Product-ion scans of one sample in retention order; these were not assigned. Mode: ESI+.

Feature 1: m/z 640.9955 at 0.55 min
strong (>30%): 641.003 602.029
medium (5-30%): 555.174 583.107 272.945 617.088 229.926 489.986 518.000 540.007 246.913 252.924 371.977 539.094 467.068 267.947 457.003 606.691

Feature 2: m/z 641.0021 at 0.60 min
strong (>30%): 602.031 641.000 289.988 377.198 310.996 336.945 622.030 412.936 466.730 560.955 209.024 274.892 602.214
medium (5-30%): 283.846 521.020 454.722 478.004 638.974 290.910 570.206 574.732 437.926 548.748 175.963

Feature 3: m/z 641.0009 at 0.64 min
strong (>30%): 602.024 437.488 640.997 331.223 571.734 247.979 435.978 357.896 189.963 226.913 476.765 457.829 584.146 246.920 290.002 622.746 387.718 388.192 599.961 540.677 477.981 545.051 637.958 95.081 414.954 229.757 441.092 548.795 521.005

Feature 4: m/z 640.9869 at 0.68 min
strong (>30%): 602.024 495.185 534.682 375.961 245.082 193.984 355.188 597.985 200.988 286.953 423.470 587.527 597.776
medium (5-30%): 460.957 236.862 333.950 533.841 582.021 302.962

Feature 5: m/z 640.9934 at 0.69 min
strong (>30%): 602.028 204.975 601.107 611.905 421.251 579.943 318.967 540.991 541.692 586.755 562.003

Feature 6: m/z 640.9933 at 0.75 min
strong (>30%): 641.000 474.704 167.933 473.198 602.034 375.796 601.233 299.877 582.030 469.932 601.955 445.709 538.683 583.128 603.023 562.019
medium (5-30%): 508.956 206.966 286.939 260.849 481.063 506.726 605.786

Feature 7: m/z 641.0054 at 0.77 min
strong (>30%): 602.019 640.997 590.450
medium (5-30%): 334.960 274.932 582.007 499.996 455.983 351.266 393.970 601.952 271.934 572.827 445.167 336.945

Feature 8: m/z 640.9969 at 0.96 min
strong (>30%): 641.003 602.010 580.830 548.258 547.828 265.943 581.242 593.966
medium (5-30%): 619.429 611.073 229.949 594.773 386.803 595.960 600.717 321.850 562.015 582.022 548.545

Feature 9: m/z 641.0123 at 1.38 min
strong (>30%): 518.011 374.369 602.026 332.818 558.176 549.116 328.000 468.940 582.749 520.004 257.745 532.669 546.719 254.924 622.032 248.917 519.711 540.004 562.010

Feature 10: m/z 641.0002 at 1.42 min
strong (>30%): 603.026 602.046 245.943 521.505 602.013 477.810 538.005 212.923 456.883 301.243 527.744 502.904 638.297 309.955 454.032 481.981 634.055

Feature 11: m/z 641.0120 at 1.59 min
strong (>30%): 602.019 557.952 620.111 277.907 602.065 350.998 306.938 440.736 533.793 582.044 378.949 387.930 556.817 568.750 582.082 638.720

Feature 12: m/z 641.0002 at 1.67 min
strong (>30%): 602.031 637.964 290.903 350.182 593.090 375.016 221.955 610.877 576.824 368.870 513.328 440.803 244.925
medium (5-30%): 621.813 210.925 289.875 351.965 521.993 634.720

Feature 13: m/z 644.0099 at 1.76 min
strong (>30%): 644.011
medium (5-30%): 602.032 641.011 435.980 514.938 553.885 422.406 551.724
weak (<5%): 336.990 562.011 542.112 420.969 605.579 611.453 518.009 534.063 267.939 334.831 414.723 510.681 540.003 101.002 207.983 371.105 581.803 601.957 612.710 309.952 398.961 434.807 595.808 622.035 582.022 604.014 330.940 446.793

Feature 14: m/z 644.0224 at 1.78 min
strong (>30%): 641.002
medium (5-30%): 602.021 482.858 375.939 542.767 269.952 288.981 246.979 641.505 512.936 530.972 528.095 642.004 314.949 339.978 608.913 424.916 304.986 403.962 469.767 616.048 622.038 249.920 395.975 575.783 207.956 542.009 455.988 487.822 577.839 577.952 205.976 566.896 550.561 617.973

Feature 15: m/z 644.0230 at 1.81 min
strong (>30%): 641.006 641.504 573.806 601.991 498.905 193.140 423.163 640.950 517.980 582.013 603.029 382.157 271.914 439.978 513.192 524.980 623.978 230.804 265.944 267.995
medium (5-30%): 270.895 478.969 542.011 490.960 521.006 557.807 623.457 539.929 231.926 387.805 544.811 614.033 622.031 459.971

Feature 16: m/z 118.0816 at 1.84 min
strong (>30%): 100.945

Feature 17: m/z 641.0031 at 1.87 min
strong (>30%): 602.021 637.983 562.004
medium (5-30%): 544.758 604.023 187.995 310.825 455.995 501.098 538.019 618.112 444.738 583.014 356.708

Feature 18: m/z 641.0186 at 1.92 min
strong (>30%): 602.018 540.000 292.951 465.371 602.056 174.193 581.969 280.861 304.788 393.964 638.969 499.973 562.036
medium (5-30%): 109.996 245.976 299.132 449.489 432.764 601.966 372.949 308.930 501.990 511.152 350.947

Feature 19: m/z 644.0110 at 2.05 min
strong (>30%): 644.013
medium (5-30%): 641.005 641.504 602.006 577.545 436.135 458.353 542.005 524.320 286.927 582.013
weak (<5%): 479.982 229.917 443.989 528.951 237.945 439.981 407.035 422.767 603.014 435.969 336.945 602.984 243.925 283.063 360.922 411.994 539.993 316.942 386.894 572.787 602.115 637.968 353.959 577.721 578.999

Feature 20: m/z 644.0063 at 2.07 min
strong (>30%): 644.011
medium (5-30%): 602.026 641.006 641.506
weak (<5%): 635.697 309.000 464.182 562.026 544.957 476.546 517.996 538.015 413.028 529.415 292.983 331.859 350.945 355.009 540.015 589.550 614.110 456.718 478.011 537.737 602.995 340.225 582.012 256.855 524.637 535.149 536.870 594.034 574.035 594.717

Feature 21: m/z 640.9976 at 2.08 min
strong (>30%): 602.016 191.925 431.765 296.936 476.524 262.836 602.081 99.047 232.915 481.975 605.356
medium (5-30%): 274.927 367.791 433.978 469.994 596.689 329.864 453.992 304.805 570.690 248.908 486.555 533.184 548.770

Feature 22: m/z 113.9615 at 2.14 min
strong (>30%): 113.963 90.947
medium (5-30%): 108.957 87.037

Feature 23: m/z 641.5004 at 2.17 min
strong (>30%): 602.018
medium (5-30%): 211.035 522.005 622.013 247.929 641.510 254.877 290.919 570.514 435.975 443.720 448.744 407.961 504.422 617.959 621.663 229.923 317.935 539.987 551.685 495.972 512.096 637.975 288.931 455.992 582.014

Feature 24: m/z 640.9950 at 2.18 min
strong (>30%): 602.021 582.023 622.038 603.023 396.210 602.650 481.400 487.099 324.986 637.979 602.082 455.986 550.857 314.181 380.797 207.948
medium (5-30%): 235.940 315.949 550.146 209.072 496.847 600.906 245.934 249.873 586.808 538.021 566.940 617.961 393.973 517.991 614.021 598.420 625.884 526.893 581.899

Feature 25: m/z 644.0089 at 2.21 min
strong (>30%): 644.009
medium (5-30%): 602.009 640.990 602.063
weak (<5%): 641.506 613.394 536.041 367.971 622.917 401.025 403.737 518.193 494.918 640.937 270.852 312.857 597.957 458.052 504.029 584.812 637.969 641.906

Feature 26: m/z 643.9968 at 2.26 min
strong (>30%): 602.026 640.995 641.499
medium (5-30%): 426.815 503.842 546.888 339.221 541.994 536.202 211.966 368.790 291.942 371.966 637.973 157.097 440.924 462.755 415.965 541.758 642.010 308.988 582.740 526.228 582.027 365.969 428.813 516.017 293.032 421.015 561.997 588.770 168.065 548.925 600.571 605.797 598.165

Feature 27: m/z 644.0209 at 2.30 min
strong (>30%): 641.014 602.019 605.892
medium (5-30%): 436.822 640.971 603.045 383.173 576.932 167.063 286.927 390.871 567.831 517.751 287.117 538.008 615.151 248.916 333.952 523.011 540.598 553.731 642.024 395.779 281.075 312.992 435.985 625.307 333.038 394.808 427.128 577.950 309.956 598.810

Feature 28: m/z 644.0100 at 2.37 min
strong (>30%): 644.014
medium (5-30%): 640.991 602.027 641.503 273.867 539.989 437.906 269.945 209.034 223.075 611.122
weak (<5%): 220.950 331.947 622.902 603.010 642.023 391.970 373.152 506.948 526.814 627.678 487.075 567.980 390.841 425.140 471.964 606.844 617.953 622.028 640.069

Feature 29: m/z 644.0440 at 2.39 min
strong (>30%): 640.995 480.858 561.992 602.027 584.694 339.234 595.407
medium (5-30%): 535.002 640.952 193.979 246.983 484.981 311.946 499.995 615.856 409.012 522.002 583.934 622.790 226.973 306.810 480.904 619.955 637.952 183.956 329.961 364.874 618.870 248.914 565.010

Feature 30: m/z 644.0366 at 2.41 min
strong (>30%): 641.497 602.027 641.007 582.013 538.017 477.003 347.041 479.992
medium (5-30%): 327.836 551.072 350.391 552.801 245.938 267.945 619.950 460.213 517.992 269.954 392.930 433.911 464.826 541.996 455.982 228.131 404.996 440.255 641.718

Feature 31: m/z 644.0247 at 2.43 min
strong (>30%): 640.999 309.997 435.988 223.881 188.028 179.062
medium (5-30%): 239.037 606.151 384.887 192.031 285.954 508.932 517.989 210.927 501.985 573.905 426.875 453.142 617.952 318.833 553.804 566.759 567.948 562.032

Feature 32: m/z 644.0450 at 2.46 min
strong (>30%): 641.012 602.018 161.019 583.032 225.019 618.975 278.858 448.846 561.926 167.945 290.009 418.867 419.014 639.736 193.955 604.033 562.002 582.020 274.933 282.966 326.879 440.928 627.122 175.893 357.191 611.860 364.883 178.114 268.913 328.919 470.660 523.744 621.702 126.995 386.853

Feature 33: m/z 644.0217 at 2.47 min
strong (>30%): 644.012
medium (5-30%): 640.986 518.002 637.979 552.920 339.010 638.136 585.453 602.020 435.981 450.944 641.511 123.992 243.912 455.989 600.914 622.850 561.994 553.548 321.754 333.852 207.957 229.910 316.994 391.980 524.969 556.383 622.025 532.807 553.203 641.773
weak (<5%): 245.937 457.984

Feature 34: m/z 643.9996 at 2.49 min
strong (>30%): 641.012 602.025
medium (5-30%): 338.403 381.863 610.793 577.986 373.970 476.029 534.974 525.822 242.980 617.970 477.995 305.021 499.999 522.812 332.896 349.912 374.018 399.988 453.984 301.216 390.748 619.664 258.877 562.000 246.919 332.035 460.294 540.007 408.243 357.986 582.019

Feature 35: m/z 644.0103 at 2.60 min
strong (>30%): 644.003
medium (5-30%): 641.002 602.027 641.508 617.952 590.022 582.025 331.217 597.118 263.018 271.907
weak (<5%): 429.236 582.075 106.023 520.876 603.137 408.788 438.915 504.461 567.572 616.060 313.811 290.918 556.948 585.866 602.968 522.747 599.965 607.169 636.918 620.937 624.032 629.258 383.035 637.967 344.973

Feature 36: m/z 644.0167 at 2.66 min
strong (>30%): 644.013 602.022 641.011
medium (5-30%): 467.838 346.933 603.020 627.299 595.928 80.948 622.189 328.917 296.119 526.166 257.103 641.218 283.952 410.963 355.947 393.969 581.898 614.713 166.959 185.947 314.176 332.932 601.072 468.762 554.375
weak (<5%): 343.201 641.520 294.706

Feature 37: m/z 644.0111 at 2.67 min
strong (>30%): 644.012
medium (5-30%): 641.508 641.006 602.024 622.022 455.986 546.897 516.926 290.933 623.425 600.875
weak (<5%): 360.003 423.879 521.482 562.927 608.988 333.010 180.983 369.915 479.974 594.843 373.950 582.005 456.047 479.888 599.645 394.968 562.012 574.625 639.990 619.814 502.071 557.927 622.810

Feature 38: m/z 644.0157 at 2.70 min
strong (>30%): 644.006
medium (5-30%): 602.026 640.994 239.946 350.968 641.495 641.462
weak (<5%): 602.189 549.002 583.018 347.926 543.117 537.367 420.895 283.095 250.974 280.812 288.912 559.834 339.214 416.948 494.908 599.947 539.989 613.972 497.038 595.912

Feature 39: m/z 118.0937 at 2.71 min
strong (>30%): 111.014

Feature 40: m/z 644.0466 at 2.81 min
strong (>30%): 602.029 602.063 641.016 622.015 642.016 290.927 297.866 588.894 314.954 372.006 436.828 639.951 352.936 354.970 570.951 581.999 308.004 435.919 616.228 133.930 246.978
medium (5-30%): 308.968 322.846 450.862 603.023

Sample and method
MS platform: maXis
Study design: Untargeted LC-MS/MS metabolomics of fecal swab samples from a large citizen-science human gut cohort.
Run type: blank
Data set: AmericanGut3K dataset
Repository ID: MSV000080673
